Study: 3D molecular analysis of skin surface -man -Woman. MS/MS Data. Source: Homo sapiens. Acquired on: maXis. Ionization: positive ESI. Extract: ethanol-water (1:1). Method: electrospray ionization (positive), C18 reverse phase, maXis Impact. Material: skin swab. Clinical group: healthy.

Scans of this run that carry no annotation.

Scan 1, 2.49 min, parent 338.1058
MZ: [338.102, 279.070, 235.194, 223.967, 222.881, 219.197, 194.121, 192.876, 190.050, 183.058, 179.196, 167.028, 113.938]
int: [88, 100, 29, 58, 96, 94, 79, 73, 62, 98, 81, 60, 83]

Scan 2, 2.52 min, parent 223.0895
MZ: [205.087, 194.991, 194.796, 193.141, 191.028, 179.980, 159.964, 141.965, 121.105, 101.947, 87.983, 83.060]
int: [50, 91, 76, 89, 33, 69, 100, 82, 70, 72, 39, 85]

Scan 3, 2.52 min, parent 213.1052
MZ: [211.140, 211.091, 185.122, 166.956, 149.060, 131.931, 109.066, 105.034]
int: [35, 84, 39, 88, 24, 78, 59, 100]

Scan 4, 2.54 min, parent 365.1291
MZ: [363.267, 346.057, 310.186, 303.073, 279.922, 271.069, 263.901, 255.123, 244.098, 242.999, 221.008, 145.025, 126.835, 104.987]
int: [50, 47, 58, 69, 44, 59, 100, 56, 63, 44, 59, 55, 38, 54]

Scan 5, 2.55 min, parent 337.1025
MZ: [337.105, 335.136, 327.035, 294.110, 293.121, 291.070, 241.249, 223.098, 221.052, 190.130, 167.982, 142.186, 133.093, 91.053]
int: [100, 12, 8, 10, 8, 9, 9, 11, 15, 15, 13, 18, 8, 14]

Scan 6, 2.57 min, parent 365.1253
MZ: [363.229, 363.199, 363.165, 358.398, 346.186, 329.270, 321.002, 315.947, 299.201, 294.151, 240.983, 223.101, 218.091, 182.192]
int: [55, 45, 63, 100, 86, 96, 55, 61, 78, 65, 78, 82, 86, 76]

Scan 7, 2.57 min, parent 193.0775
MZ: [191.138, 186.198, 174.998, 170.974, 167.985, 151.123, 149.065, 145.870, 145.111, 136.948, 123.967, 122.945, 105.952]
int: [81, 55, 85, 65, 84, 26, 100, 92, 82, 60, 65, 82, 61]

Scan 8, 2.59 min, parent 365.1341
MZ: [365.134, 363.252, 363.154, 340.867, 330.098, 302.031, 289.917, 283.108, 276.917, 270.061, 259.721, 255.912, 205.855, 199.030]
int: [100, 9, 9, 8, 7, 12, 7, 13, 9, 8, 10, 9, 8, 8]

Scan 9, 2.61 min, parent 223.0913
MZ: [223.094, 221.117, 216.964, 194.144, 185.029, 174.982, 165.100, 141.090, 140.028, 139.957, 124.919, 107.084, 78.004]
int: [100, 28, 21, 20, 22, 20, 34, 23, 31, 18, 28, 24, 26]

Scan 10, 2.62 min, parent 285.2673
MZ: [283.150, 283.115, 283.021, 266.176, 265.254, 265.109, 257.069, 255.053, 249.143, 244.992, 221.099, 209.184, 201.125, 183.113]
int: [100, 68, 56, 55, 44, 44, 73, 74, 77, 68, 59, 55, 56, 76]

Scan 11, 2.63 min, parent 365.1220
MZ: [362.900, 324.872, 308.911, 304.978, 301.077, 287.192, 267.180, 251.123, 223.102, 217.832, 212.171, 165.059, 157.135, 149.014]
int: [100, 78, 46, 65, 48, 83, 52, 76, 72, 52, 41, 81, 72, 74]

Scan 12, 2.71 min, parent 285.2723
MZ: [285.269, 283.343, 283.157, 283.092, 258.104, 247.093, 231.140, 227.169, 222.036, 215.200, 186.079, 184.010, 158.114, 95.089]
int: [29, 19, 100, 39, 38, 30, 41, 38, 28, 44, 21, 26, 35, 32]

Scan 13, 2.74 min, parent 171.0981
MZ: [171.096, 169.126, 169.049, 168.979, 162.913, 155.105, 149.094, 141.052, 137.153, 130.009, 123.965]
int: [100, 49, 49, 53, 41, 38, 39, 48, 11, 12, 19]

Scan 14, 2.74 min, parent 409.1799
MZ: [409.178, 392.655, 374.052, 370.055, 361.116, 359.246, 317.102, 304.766, 285.071, 281.994, 278.144, 265.151, 207.096, 96.949]
int: [100, 18, 20, 19, 29, 23, 20, 38, 23, 19, 17, 18, 21, 18]

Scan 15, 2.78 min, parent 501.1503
MZ: [501.155, 482.255, 457.080, 412.016, 399.014, 343.108, 326.111, 305.145, 283.155, 267.138, 240.128, 233.753, 215.071, 151.032]
int: [100, 13, 20, 13, 24, 18, 24, 9, 24, 25, 21, 28, 26, 19]

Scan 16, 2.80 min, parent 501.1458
MZ: [501.153, 499.198, 492.678, 439.149, 432.149, 413.156, 400.833, 391.212, 367.071, 309.247, 299.094, 185.081, 149.062, 120.973]
int: [100, 8, 11, 15, 14, 11, 9, 10, 14, 14, 10, 11, 14, 15]

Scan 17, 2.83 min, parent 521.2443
MZ: [521.250, 507.503, 503.302, 474.510, 433.362, 397.159, 370.093, 307.199, 300.165, 297.142, 289.070, 283.175, 272.851, 185.081]
int: [100, 35, 35, 34, 38, 33, 29, 40, 31, 34, 31, 37, 35, 28]

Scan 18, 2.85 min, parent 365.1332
MZ: [365.133, 363.309, 363.155, 351.013, 304.130, 267.199, 250.115, 223.104, 184.821, 183.061, 168.085, 167.069, 132.909, 105.069]
int: [100, 11, 16, 11, 11, 11, 11, 15, 14, 13, 13, 13, 12, 11]

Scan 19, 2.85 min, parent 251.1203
MZ: [249.146, 249.086, 248.248, 235.903, 231.007, 229.985, 211.985, 206.126, 204.088, 199.027, 194.060, 137.998, 125.097, 99.995]
int: [70, 52, 56, 48, 59, 59, 76, 76, 68, 75, 76, 78, 100, 70]

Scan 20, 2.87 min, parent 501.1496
MZ: [481.114, 466.252, 381.152, 367.845, 359.152, 349.084, 345.231, 335.975, 287.158, 271.092, 261.124, 252.020, 241.125, 121.102]
int: [86, 82, 87, 98, 96, 100, 82, 96, 95, 87, 93, 91, 79, 79]

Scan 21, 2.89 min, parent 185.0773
MZ: [185.081, 183.150, 183.118, 165.115, 153.055, 141.961, 139.049, 131.086, 127.044, 125.061, 117.960, 113.967, 110.033, 107.090]
int: [100, 24, 21, 23, 66, 24, 25, 23, 21, 20, 22, 19, 19, 21]

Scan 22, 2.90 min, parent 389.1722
MZ: [389.177, 387.246, 387.187, 387.101, 349.040, 229.991, 213.114, 207.136, 169.054, 163.057, 122.108, 121.037, 113.056, 95.087]
int: [100, 15, 13, 22, 12, 14, 12, 13, 16, 12, 15, 12, 13, 14]

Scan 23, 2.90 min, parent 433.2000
MZ: [433.206, 431.250, 431.126, 396.125, 369.091, 356.997, 355.041, 319.111, 293.063, 291.101, 261.105, 257.143, 245.191, 181.044]
int: [100, 44, 66, 37, 36, 45, 38, 42, 37, 36, 44, 41, 37, 44]

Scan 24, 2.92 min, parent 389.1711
MZ: [389.177, 387.169, 318.070, 255.132, 248.051, 225.152, 210.057, 207.136, 207.027, 174.075, 149.092, 139.055, 137.095, 120.086]
int: [100, 10, 10, 9, 9, 9, 9, 9, 8, 9, 9, 9, 12, 8]

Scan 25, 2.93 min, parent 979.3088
MZ: [745.240, 721.707, 531.156, 503.162, 502.148, 501.156, 497.195, 412.432, 316.039, 295.036, 268.069, 251.142, 225.074, 114.108]
int: [18, 21, 17, 20, 20, 100, 18, 20, 17, 21, 17, 21, 17, 19]

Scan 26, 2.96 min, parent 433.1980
MZ: [433.204, 415.246, 386.432, 385.087, 303.159, 297.197, 257.132, 209.042, 196.101, 183.104, 157.167, 131.066, 121.061, 99.046]
int: [100, 38, 26, 32, 29, 30, 26, 31, 26, 37, 28, 33, 27, 35]

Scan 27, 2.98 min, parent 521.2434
MZ: [519.166, 519.001, 509.992, 507.513, 501.495, 498.487, 490.203, 385.060, 295.161, 279.147, 278.246, 263.087, 246.289, 237.109]
int: [86, 63, 100, 64, 73, 66, 55, 60, 55, 55, 63, 60, 55, 77]

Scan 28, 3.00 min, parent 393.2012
MZ: [391.228, 383.226, 311.154, 275.154, 263.006, 258.929, 252.124, 237.121, 213.158, 212.043, 195.127, 183.964, 178.055, 154.024]
int: [63, 66, 73, 95, 56, 86, 67, 56, 56, 83, 75, 59, 64, 100]

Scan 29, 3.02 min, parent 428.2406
MZ: [428.241, 426.229, 426.223, 411.224, 402.081, 398.084, 382.179, 288.090, 240.054, 233.102, 230.025, 219.074, 184.078, 130.145]
int: [34, 100, 60, 98, 40, 33, 40, 32, 42, 29, 35, 30, 29, 37]

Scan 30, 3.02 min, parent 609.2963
MZ: [607.384, 607.275, 607.207, 459.210, 366.138, 347.142, 339.145, 337.119, 299.139, 293.142, 267.149, 267.110, 238.063, 195.032]
int: [59, 71, 87, 52, 59, 52, 57, 60, 55, 59, 100, 63, 57, 69]

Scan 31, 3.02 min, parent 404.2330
MZ: [402.247, 399.181, 393.704, 393.207, 392.690, 385.201, 376.705, 360.175, 338.116, 279.180, 269.074, 261.781, 203.137, 141.987]
int: [54, 54, 49, 100, 64, 49, 51, 52, 48, 59, 52, 55, 46, 51]

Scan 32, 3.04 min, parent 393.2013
MZ: [391.685, 391.126, 390.728, 390.237, 382.716, 361.975, 360.182, 357.197, 321.052, 283.152, 267.066, 241.082, 217.104, 135.049]
int: [78, 74, 86, 93, 76, 100, 93, 98, 79, 74, 90, 74, 76, 95]

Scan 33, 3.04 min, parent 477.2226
MZ: [477.228, 464.471, 459.287, 446.962, 431.979, 391.106, 381.122, 336.110, 321.137, 279.140, 267.112, 261.141, 195.068, 177.105]
int: [100, 15, 23, 16, 20, 15, 21, 16, 15, 16, 15, 20, 15, 20]

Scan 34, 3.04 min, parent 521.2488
MZ: [521.253, 500.738, 359.220, 353.224, 345.143, 325.098, 323.986, 307.120, 297.108, 269.776, 196.997, 163.070, 141.071, 96.093]
int: [100, 24, 25, 20, 18, 23, 21, 22, 18, 21, 19, 18, 22, 20]

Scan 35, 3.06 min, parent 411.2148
MZ: [409.184, 395.713, 390.681, 388.658, 369.825, 361.127, 322.137, 306.158, 290.161, 269.093, 234.158, 199.086, 158.971, 136.062]
int: [100, 20, 21, 24, 18, 22, 18, 20, 19, 20, 18, 22, 23, 17]

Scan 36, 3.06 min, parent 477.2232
MZ: [458.123, 417.207, 410.183, 360.250, 337.100, 318.130, 305.103, 299.194, 295.087, 261.141, 251.128, 182.047, 163.091, 151.037]
int: [97, 100, 65, 77, 66, 82, 69, 60, 68, 80, 78, 75, 83, 68]

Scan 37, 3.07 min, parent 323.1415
MZ: [307.154, 285.277, 268.063, 261.112, 255.978, 250.080, 240.094, 181.050, 167.113, 153.050, 145.089, 140.044, 115.060, 98.972]
int: [57, 47, 41, 40, 39, 66, 40, 100, 39, 84, 57, 40, 50, 43]

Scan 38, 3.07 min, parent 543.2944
MZ: [543.300, 541.197, 534.279, 528.970, 501.540, 500.988, 452.144, 446.142, 385.107, 345.109, 285.161, 283.152, 219.144, 181.046]
int: [100, 67, 49, 45, 68, 51, 44, 42, 43, 42, 42, 78, 41, 41]

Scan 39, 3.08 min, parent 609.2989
MZ: [609.302, 607.191, 496.152, 456.063, 398.124, 351.179, 297.155, 295.109, 268.023, 265.082, 243.076, 196.243, 167.072, 137.027]
int: [100, 34, 29, 31, 29, 33, 30, 32, 30, 30, 34, 34, 37, 34]

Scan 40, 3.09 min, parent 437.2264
MZ: [437.230, 435.249, 435.214, 428.128, 420.165, 414.167, 397.179, 367.177, 346.138, 309.205, 306.164, 275.052, 156.029, 111.086]
int: [100, 16, 15, 13, 16, 14, 16, 13, 13, 13, 13, 14, 14, 13]

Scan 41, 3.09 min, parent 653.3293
MZ: [621.147, 521.321, 485.964, 391.192, 365.817, 365.132, 353.191, 349.408, 343.101, 337.104, 278.011, 269.093, 251.126, 151.040]
int: [73, 73, 90, 97, 85, 100, 82, 85, 68, 77, 71, 68, 73, 71]

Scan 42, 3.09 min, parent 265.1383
MZ: [265.136, 249.109, 222.118, 207.091, 203.068, 197.061, 193.102, 173.099, 171.037, 160.955, 153.076, 123.042, 115.051, 98.976]
int: [100, 38, 20, 24, 22, 23, 19, 23, 19, 23, 27, 19, 22, 22]

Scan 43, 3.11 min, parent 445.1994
MZ: [437.082, 409.184, 368.097, 266.144, 265.143, 261.089, 252.136, 247.133, 235.141, 235.118, 201.127, 147.093, 133.067, 111.044]
int: [10, 9, 10, 19, 100, 9, 12, 22, 9, 9, 10, 9, 11, 9]

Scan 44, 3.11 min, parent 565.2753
MZ: [565.280, 563.212, 563.176, 471.108, 387.140, 349.177, 323.140, 322.137, 321.123, 305.146, 242.093, 237.112, 205.059, 93.033]
int: [100, 16, 17, 17, 29, 20, 39, 17, 21, 17, 18, 27, 18, 16]

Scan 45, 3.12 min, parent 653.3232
MZ: [653.331, 624.758, 601.556, 583.528, 467.224, 369.209, 368.185, 337.108, 321.130, 253.142, 237.020, 220.103, 177.015, 123.015]
int: [100, 19, 17, 16, 15, 16, 14, 22, 15, 16, 17, 20, 17, 17]

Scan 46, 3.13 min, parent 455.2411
MZ: [354.107, 322.705, 301.190, 275.065, 266.864, 261.128, 233.056, 214.846, 195.119, 177.113, 156.078, 155.062, 133.028, 131.070]
int: [65, 61, 60, 77, 76, 100, 72, 65, 72, 91, 64, 67, 61, 68]

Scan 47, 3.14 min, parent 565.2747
MZ: [565.282, 521.685, 481.263, 477.693, 474.224, 380.678, 367.124, 338.116, 309.146, 283.153, 263.093, 253.133, 177.113, 159.046]
int: [100, 12, 13, 11, 11, 11, 12, 12, 14, 21, 11, 11, 13, 10]

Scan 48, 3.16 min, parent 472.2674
MZ: [472.271, 470.146, 457.251, 456.259, 455.248, 453.847, 417.752, 399.097, 350.659, 283.155, 277.013, 261.163, 215.139, 210.097]
int: [31, 22, 18, 19, 100, 18, 20, 19, 18, 24, 18, 22, 18, 18]

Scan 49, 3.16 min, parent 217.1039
MZ: [217.108, 215.091, 197.106, 189.089, 179.905, 173.080, 173.057, 173.031, 155.110, 151.944, 125.084, 112.050, 111.046, 106.071]
int: [95, 39, 23, 35, 36, 100, 32, 34, 26, 32, 28, 34, 24, 24]

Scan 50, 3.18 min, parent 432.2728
MZ: [432.275, 415.251, 412.189, 371.231, 333.099, 327.204, 313.152, 283.065, 265.169, 252.127, 250.090, 192.045, 183.131, 117.048]
int: [19, 100, 14, 14, 13, 16, 12, 12, 13, 15, 13, 12, 13, 16]

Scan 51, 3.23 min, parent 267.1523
MZ: [265.141, 265.099, 249.144, 249.110, 247.102, 227.106, 223.134, 213.085, 205.085, 203.073, 145.065, 142.082, 141.076, 80.053]
int: [39, 34, 21, 100, 44, 17, 19, 16, 48, 21, 23, 16, 17, 17]

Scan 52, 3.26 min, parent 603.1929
MZ: [601.320, 601.259, 588.326, 587.327, 508.967, 484.193, 482.268, 476.125, 455.443, 284.194, 283.041, 249.113, 243.122, 181.050]
int: [38, 36, 60, 100, 34, 37, 38, 33, 37, 44, 39, 57, 31, 38]

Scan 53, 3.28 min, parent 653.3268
MZ: [653.336, 651.698, 611.827, 609.299, 428.210, 354.430, 308.153, 283.165, 245.141, 237.078, 225.148, 211.073, 201.006, 173.078]
int: [100, 6, 7, 7, 6, 6, 10, 6, 6, 7, 6, 6, 6, 7]

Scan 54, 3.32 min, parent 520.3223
MZ: [520.328, 504.303, 503.305, 485.490, 480.482, 459.280, 449.241, 265.174, 219.104, 198.968, 185.089, 178.113, 177.110, 133.083]
int: [67, 73, 100, 21, 17, 32, 19, 29, 23, 19, 19, 23, 25, 35]

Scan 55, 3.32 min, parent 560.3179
MZ: [553.684, 547.334, 546.285, 543.299, 443.124, 441.270, 365.171, 289.159, 271.134, 251.092, 248.133, 138.028, 133.104, 133.083]
int: [33, 27, 24, 100, 35, 24, 27, 27, 24, 23, 25, 25, 23, 27]

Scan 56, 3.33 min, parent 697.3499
MZ: [688.414, 565.317, 559.666, 370.220, 370.174, 369.221, 330.091, 327.219, 319.093, 315.131, 303.142, 240.076, 190.061, 149.060]
int: [77, 83, 78, 80, 77, 75, 77, 75, 75, 100, 82, 78, 77, 75]

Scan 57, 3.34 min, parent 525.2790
MZ: [523.773, 523.423, 522.927, 508.899, 493.889, 445.192, 373.128, 327.161, 307.149, 283.192, 259.884, 147.045, 137.057, 131.057]
int: [54, 35, 36, 47, 43, 35, 35, 36, 67, 41, 39, 36, 100, 36]

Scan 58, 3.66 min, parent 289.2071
MZ: [289.210, 273.206, 251.074, 248.082, 224.170, 171.157, 170.155, 145.070, 135.114, 123.046, 113.085, 111.970, 109.099, 83.094]
int: [8, 8, 10, 10, 9, 15, 100, 9, 8, 12, 9, 10, 9, 10]

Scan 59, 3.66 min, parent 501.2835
MZ: [501.282, 499.549, 499.191, 497.279, 496.264, 478.224, 470.249, 466.235, 459.223, 457.258, 404.239, 389.674, 316.170, 296.182]
int: [91, 18, 100, 24, 35, 23, 61, 18, 23, 29, 19, 20, 18, 19]

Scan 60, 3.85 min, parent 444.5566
MZ: [442.895, 442.796, 442.446, 437.232, 424.240, 393.207, 386.142, 367.102, 359.194, 335.846, 263.772, 233.112, 233.077, 168.069]
int: [100, 29, 29, 38, 29, 35, 34, 38, 31, 45, 30, 34, 68, 32]
